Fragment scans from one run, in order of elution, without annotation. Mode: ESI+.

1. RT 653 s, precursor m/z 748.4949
strong (>30%): 725.5000 725.8300 726.1660 726.4994 744.4999 744.8293 745.1706
medium (5-30%): 267.1733 327.2259 609.4751 610.4910 615.5794 676.5833 725.5838 726.8401 744.5602 745.5030 745.5754 745.8437 746.6394 748.4893
weak (<5%): 200.1213 337.1059 549.3961 727.1632 731.4807 744.1618 746.0186

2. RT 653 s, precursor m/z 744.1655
strong (>30%): 725.4982 725.8333 726.1663 742.5170 744.1636
medium (5-30%): 81.0311 87.0436 203.1357 309.2777 319.2184 327.2219 328.2336 365.1355 609.4836 610.4755 675.2984 676.5857 679.5117 723.9919 726.5157 726.8273 735.4883 737.4865 741.5100 741.8320 742.1717

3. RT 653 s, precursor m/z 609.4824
strong (>30%): 327.2311 609.4851
medium (5-30%): 87.0503 137.1048 164.9217 210.9273 257.1758 307.3070 326.8683 328.2257 337.1035 344.9906 365.1362 429.2232 477.0278 519.3573 543.7107 606.3850 607.2895 607.5001
weak (<5%): 156.9460 158.9201 226.9449 270.1656 282.2736 327.0936 606.1553

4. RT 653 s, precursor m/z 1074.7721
strong (>30%): 1074.7734
medium (5-30%): 81.0339 99.0805 117.0914 175.1353 389.2568 447.2972 505.3326 563.3781 622.4127 679.4700 680.4650 719.4938 725.4937 725.8305 737.4978 738.4966 795.5494 797.5631 853.5867 854.5923 911.6215 912.6465 913.6226 969.6733 1027.7130 1028.7488 1072.7838

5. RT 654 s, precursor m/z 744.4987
strong (>30%): 725.4978 725.8302 726.1643 744.5002
medium (5-30%): 87.0446 317.2075 327.2248 609.4841 726.5175 726.8314 741.1791 741.5113 741.5488 742.5171 742.8491
weak (<5%): 81.0315 200.1202 309.2821 337.1060 720.3898 725.7064 726.3870 740.8552 741.4060 742.9733

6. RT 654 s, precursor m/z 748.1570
strong (>30%): 725.4965 725.8345 726.1669 744.5001 744.8363 745.1722
medium (5-30%): 309.2770 327.2217 609.4754 615.5848 726.2286 726.4981 726.8296 744.1699 745.4992 746.1705 746.4663 746.6365
weak (<5%): 90.9752 139.0729 226.9525 337.1154 609.4307 610.4778 676.5859 745.0660 745.7597 745.8571

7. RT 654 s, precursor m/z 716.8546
strong (>30%): 81.0312 99.0799 101.0951 117.0898 175.1315 186.1233 233.1751 244.1683 247.8327 248.1629 267.1767 286.8552 305.8708 380.2463 389.2506 409.2651 438.2863 447.2971 467.3076 467.8050 496.3297 505.3338 525.3542 525.8536 554.3749 554.8757 621.4136 679.4615

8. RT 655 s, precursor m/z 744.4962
strong (>30%): 725.5029 725.8326 726.1722 744.5001
medium (5-30%): 87.0427 726.5007 726.8345 741.5448 742.5150 742.8569
weak (<5%): 157.1224 186.1239 200.1289 203.1241 244.1708 327.2307 337.1098 561.3588 609.4803 610.4934 724.8198 725.2473 725.3434 741.1761 741.4997 742.3615

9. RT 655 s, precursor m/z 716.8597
strong (>30%): 81.0309 99.0786 117.0922 157.1157 175.1316 215.1459 233.1769 248.1624 267.1798 325.2191 380.2468 389.2570 409.2677 438.2885 438.7962 447.2971 467.3117 467.8090 496.3305 496.8327 505.3338 525.3561 525.8593 554.3763 554.8765 563.3806 621.4171 679.4581

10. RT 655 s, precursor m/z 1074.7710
strong (>30%): 853.5790 1074.7756
medium (5-30%): 87.0441 99.0829 101.0980 115.0759 117.0865 157.1242 313.1995 389.2573 447.2897 505.3395 506.3430 563.3846 621.4317 622.4399 679.4661 680.4468 737.4988 738.4943 795.5434 796.5481 796.5931 911.6227 912.6335 969.6663 1053.2184 1071.8134

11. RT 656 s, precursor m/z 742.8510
strong (>30%): 87.0439 725.4969 725.8314 726.1848 741.2017 742.8492
medium (5-30%): 117.0909 145.0819 157.1238 200.1196 203.1264 258.1629 300.8947 302.2050 327.2328 337.1052 359.1900 609.4757 655.3600 726.5038 739.4937 739.6047 740.6084 740.8738

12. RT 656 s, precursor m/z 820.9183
strong (>30%): 87.0463 117.0936 467.3055 496.3312 583.3860 819.2635 820.9219
medium (5-30%): 99.0803 101.0978 157.1218 447.2876 524.3457 525.3553 554.3697 612.4194 641.4369 679.4426 725.8239 726.1644 737.4993 795.5449 814.9127 817.0696 817.2128 818.1939 818.5991 818.9144

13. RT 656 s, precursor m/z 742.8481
strong (>30%): 87.0437 725.4984 725.8361 741.1910 742.8456
medium (5-30%): 81.0331 99.0782 117.0933 175.1261 200.1219 229.1441 258.1628 293.2022 313.1813 325.2038 337.1064 445.2716 609.4813 726.1702 734.2068 737.1807 739.2625 739.3669 739.6021 739.8734 740.5012 740.8503

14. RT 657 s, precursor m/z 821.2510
strong (>30%): 438.2954 447.2923 525.3552 612.4015 679.4618 814.8956 821.2534
medium (5-30%): 99.0760 117.0903 409.2668 422.2904 429.2997 467.3024 496.3382 497.3330 526.8661 554.3815 583.9025 603.4178 699.9904 737.4974 738.5002 786.5344 795.5507 815.9031 818.9309 819.2753 819.6179

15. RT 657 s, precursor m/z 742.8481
strong (>30%): 87.0439 725.4978 725.8372 742.8499
medium (5-30%): 101.0942 117.0882 157.1211 200.1207 229.1406 233.1722 258.1625 295.8537 315.2081 353.9001 380.2575 533.3268 597.3878 705.4404 726.0562 726.1636 729.1708 739.4696 739.5499 739.5826 739.7504 740.8707 741.1939

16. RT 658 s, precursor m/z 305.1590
strong (>30%): 305.1566
medium (5-30%): 212.2378 303.1446
weak (<5%): 91.0456 113.0558 134.0149 181.0430 193.0395 203.1732 234.1760 247.0862 260.8880 303.1001

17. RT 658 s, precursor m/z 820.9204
strong (>30%): 233.1730 438.2883 467.3050 525.8508 641.9463 726.1686 795.5400 819.2617 820.9124
medium (5-30%): 99.0797 215.1436 322.2030 325.2232 351.2268 389.2701 447.2913 467.8074 496.8610 505.3342 525.3561 554.3762 583.9122 679.4463 725.8369 738.5556 786.5233 796.5402 814.8976

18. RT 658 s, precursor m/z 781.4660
strong (>30%): 725.4963 725.8347 726.1723
medium (5-30%): 87.0455 100.0811 175.0078 363.9219 469.3255 583.4058 611.5032 625.3969 633.0140 633.2615 702.0947 724.5156 726.5064 726.8322 761.6559 763.0211 778.0323 778.1057 778.5150 778.5638 779.3591 779.4371 779.5075 779.5635 779.6022

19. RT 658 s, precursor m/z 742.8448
strong (>30%): 87.0435 725.4963 725.8350 742.8489
medium (5-30%): 81.0326 117.0903 164.9217 200.1233 255.1586 258.1760 387.2288 496.3374 619.4004 726.1562 729.4966 737.5242 739.4978 739.6205 740.5027 740.8481

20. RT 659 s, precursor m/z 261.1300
strong (>30%): 261.1290
medium (5-30%): 90.9766
weak (<5%): 139.0783 149.9226 228.9023 245.1521 259.1180

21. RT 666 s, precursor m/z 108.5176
strong (>30%): 87.0048 95.0129 96.0099
medium (5-30%): 78.0000 86.0050 88.9543 89.9509 97.0099 97.9540 98.0140 99.9466

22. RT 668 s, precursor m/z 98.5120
strong (>30%): 87.0040 96.0089
medium (5-30%): 77.9985 78.9996 86.0072 88.9518 89.0066 90.9484 97.0079
weak (<5%): 88.0049 94.9954 95.0138 95.9864

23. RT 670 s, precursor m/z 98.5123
strong (>30%): 87.0043 96.0090
medium (5-30%): 77.9994 88.0035 90.9473 97.0094
weak (<5%): 83.0010 86.0112 86.9690 87.0349 95.0101

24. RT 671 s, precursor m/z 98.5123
strong (>30%): 87.0037 96.0087
medium (5-30%): 80.9725 90.9470 97.0098
weak (<5%): 78.0001 83.0873 86.0035 88.1209 89.0949 95.0182

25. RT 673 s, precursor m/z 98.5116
strong (>30%): 87.0042 96.0088
medium (5-30%): 77.9995 86.0044 90.9475 97.0098
weak (<5%): 88.0107 88.9502 95.0115

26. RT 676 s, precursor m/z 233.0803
strong (>30%): 105.0329 211.9370 233.0778
medium (5-30%): 115.1119 138.9593 146.9619 152.9058 154.9426 157.0206 157.9690 163.8941 168.9226 168.9682 170.9171 182.9809 184.9060 188.9219 193.9293 201.9269 204.9274 206.9310 208.9314 209.9444 210.9411 213.9911 228.9580 229.9129 230.9935

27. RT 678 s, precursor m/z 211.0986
strong (>30%): 105.0346 149.0600
medium (5-30%): 113.9625 150.0635 176.0207 188.9254 193.9265 201.9230 206.9315 209.0684
weak (<5%): 77.0391 95.0469 105.0126 106.0358 118.9197 125.0607 127.1488 143.9919 144.9553 148.9371 157.0966 165.9956 171.9102 176.1037 181.1127 186.9846 191.9377 197.0280

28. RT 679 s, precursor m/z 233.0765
strong (>30%): 233.0784
medium (5-30%): 105.0343 188.9204 195.0125 209.0638 211.9403
weak (<5%): 136.9296 149.0593 150.9809 163.0741 168.9157 170.9177 175.8712 180.9088 191.0315 191.9507 193.9328 197.0068 201.9272 205.7827 209.0209 210.9398 218.0232 219.9095 226.9599 229.1011 229.9313 231.1121

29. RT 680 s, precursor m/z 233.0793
strong (>30%): 233.0783
medium (5-30%): 105.0340 170.9100 188.9264 193.9328 210.9342 211.9412 215.0181
weak (<5%): 113.9642 136.9299 142.0498 148.9876 175.9131 178.9976 180.9202 188.8259 190.9603 196.9282 197.0153 200.9282 208.9502 208.9907 209.9503 211.9071 214.9877 219.9184 229.9358 230.9013

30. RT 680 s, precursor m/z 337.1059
strong (>30%): 337.1039
medium (5-30%): 330.8460
weak (<5%): 98.9834 111.0803 116.9622 154.9864 179.0030 193.0648 209.0224 215.0196 231.8749 232.8710 250.8848 253.0109 261.8726 268.8640 268.8962 289.1280 290.8773 291.8730 296.1512 296.8662 312.0594 312.7886 312.8358 313.3711 314.1369 314.8730

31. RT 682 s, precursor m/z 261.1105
strong (>30%): 261.1066
medium (5-30%): 107.0837 143.1059 171.9579 172.9345 190.9595 195.0245 200.8508 209.9118 211.9359 231.8864 238.9304 256.9381
weak (<5%): 208.8778 210.8825 243.0356

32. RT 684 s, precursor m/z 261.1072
strong (>30%): 261.1092
medium (5-30%): 148.9866 158.0396 180.9104 190.9593 207.2121 212.9393 222.0818 233.9295 234.9595 239.9944 242.8806 248.0738 253.9215 257.8799
weak (<5%): 122.9679 197.0296 219.0043 225.9033 238.9287

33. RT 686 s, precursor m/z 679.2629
strong (>30%): 337.1079 365.1395
medium (5-30%): 296.8809 324.8424 338.1134 366.1355 556.7054 599.9857 620.7148 659.6685
weak (<5%): 336.9476 363.1754 365.0012 367.1433 368.1343 370.7902 488.7517 521.0070 537.2163 565.2390 580.7088 598.6714 606.6940 612.4757 619.7900 623.2329 626.1760 636.0182

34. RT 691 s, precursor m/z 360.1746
strong (>30%): 163.0749
medium (5-30%): 105.0326 164.0777 295.8798
weak (<5%): 136.9303 149.0614 165.0849 266.9525 267.8398 285.8981 286.0050 314.8645 332.8799 339.8317

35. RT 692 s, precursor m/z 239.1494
strong (>30%): 105.0328 163.0757
medium (5-30%): 77.0401 98.9634 98.9839 105.0043 123.0454 136.9225 149.0597 162.9917 164.0787 188.9278 193.9284 194.9719 197.1160 206.9362 210.9487 211.9191 211.9405 217.0696 219.2034 232.9368 233.9256 236.9618
weak (<5%): 117.0915 154.9386 171.9263 215.9142

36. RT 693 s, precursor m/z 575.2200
strong (>30%): 261.1097 337.1042 365.1361
medium (5-30%): 105.0319 116.9614 149.0565 150.9877 233.0794 261.0467 262.1138 262.1327 317.6629 355.1357 366.1282 393.0441 396.9349 404.8400 422.8850 463.2845 469.4369 469.7950 481.7655 492.8250 503.9603 505.7390 516.4061 550.6025 570.7443

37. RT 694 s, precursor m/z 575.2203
strong (>30%): 337.1037 365.1375
medium (5-30%): 117.9566 133.0277 233.0786 234.0750 261.1132 338.0818 338.1173 407.0668 433.9776 457.2531 457.8723 460.8347 476.9223 484.7661 495.7050 496.8637 499.7734 527.8307
weak (<5%): 341.0933 367.0034 419.7707 456.6869 461.7449 477.0603 479.1983 505.2389

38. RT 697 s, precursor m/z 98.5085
strong (>30%): 87.0017 96.0079
medium (5-30%): 77.0017 77.9935 88.0070 90.9478

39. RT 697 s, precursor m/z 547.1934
strong (>30%): 337.1028
medium (5-30%): 105.0343 149.0608 233.0797 338.1083 339.1173 366.8580
weak (<5%): 246.9287 276.9145 288.9380 306.8659 332.8905 340.7511 347.0176 359.6607 387.0533 414.9117 424.7675 427.7566 440.9046 453.7998 467.9046 480.1209 507.8688 513.4655 526.0094 539.5093 543.9763

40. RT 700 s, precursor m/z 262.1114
strong (>30%): 262.1118
medium (5-30%): 101.0989 116.9934 136.0849 158.9991 160.0862 163.0768 177.9589 189.1272 196.9158 207.0634 208.9789 211.9153 212.9321 215.9251 217.0789 218.9154 227.8998 231.9044 239.9511 246.9813 247.1331 256.9378 256.9813

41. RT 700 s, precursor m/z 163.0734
strong (>30%): 105.0341 163.0747
medium (5-30%): 77.0385 106.0367 149.9958
weak (<5%): 129.9495 143.9467 143.9602 147.0118

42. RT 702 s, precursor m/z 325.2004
strong (>30%): 325.2002
medium (5-30%): 97.1015 109.1009 117.0005 117.0839 141.1223 145.0842 164.9075 201.8194 241.0711 261.1544 263.8920 266.8309 275.8795 277.1552 281.9180 283.0167 284.8590 295.8792 296.8356 296.9187 297.0614 305.3595 307.8921 308.8514 313.9789
weak (<5%): 149.0579 196.1764

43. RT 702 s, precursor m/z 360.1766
strong (>30%): 163.0750
medium (5-30%): 105.0335 164.0757 314.8801
weak (<5%): 95.0426 106.0333 187.9133 253.0280 267.8848 270.9276 272.1873 283.0398 292.8432 296.8658 305.8987 313.8382 319.8658 337.9008 346.3878

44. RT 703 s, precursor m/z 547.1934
strong (>30%): 337.1036
medium (5-30%): 224.9761 233.0790 234.0876 338.1064 339.1121
weak (<5%): 105.0345 109.1003 115.9574 133.9692 233.0494 237.0781 247.9308 253.0163 308.8791 337.0460 339.0815 342.0791 375.0623 375.7490 392.8171 399.0835 469.0414 469.7537 470.9256 472.7206 503.9085 536.9894

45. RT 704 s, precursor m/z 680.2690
strong (>30%): 337.1030 365.1358
medium (5-30%): 338.1067 366.1384 660.9974
weak (<5%): 127.8766 163.0721 286.1474 323.8195 346.8928 364.8661 365.0239 365.9500 366.0439 367.1420 368.1434 369.2912 444.1268 444.3960 451.0366 475.8755 480.7809 536.9679 537.6561 559.3906 616.6923 640.8649 676.6404

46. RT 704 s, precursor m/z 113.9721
strong (>30%): 90.9479 100.9436 108.9559
medium (5-30%): 104.9521 109.0098

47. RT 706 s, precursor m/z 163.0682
strong (>30%): 105.0336
medium (5-30%): 78.0417 95.0492 101.9623 106.0373 139.9813
weak (<5%): 107.0856 118.9631 126.9654

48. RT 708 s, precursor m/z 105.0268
strong (>30%): 95.0481
medium (5-30%): 77.0385 79.0441

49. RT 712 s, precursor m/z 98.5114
strong (>30%): 87.0031 96.0117
medium (5-30%): 90.9504

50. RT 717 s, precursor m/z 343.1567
strong (>30%): 163.0750
medium (5-30%): 105.0350 164.0775
weak (<5%): 77.0365 105.0062 149.0599 163.0160 181.1235 238.9259 272.1344 284.0337 285.0248 287.0252 287.1595 305.8567 307.1869 315.0682 322.8619 323.2063

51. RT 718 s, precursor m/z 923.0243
strong (>30%): 677.9803 789.9880 923.0147
medium (5-30%): 229.9223 245.9362 247.9297 248.9165 259.9391 319.9343 321.9245 339.9326 341.9381 431.9434 453.9545 545.9637 563.9642 565.9594 657.9696
weak (<5%): 185.9468 317.9505 433.9343 451.9565 454.9401 566.9719 658.9694 677.9111 679.9706 790.9874

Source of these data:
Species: Homo sapiens
Instrument: maXis
Material: feces
Project: Danone fermentation study
Keywords: fecal, fermentation, fermented foods
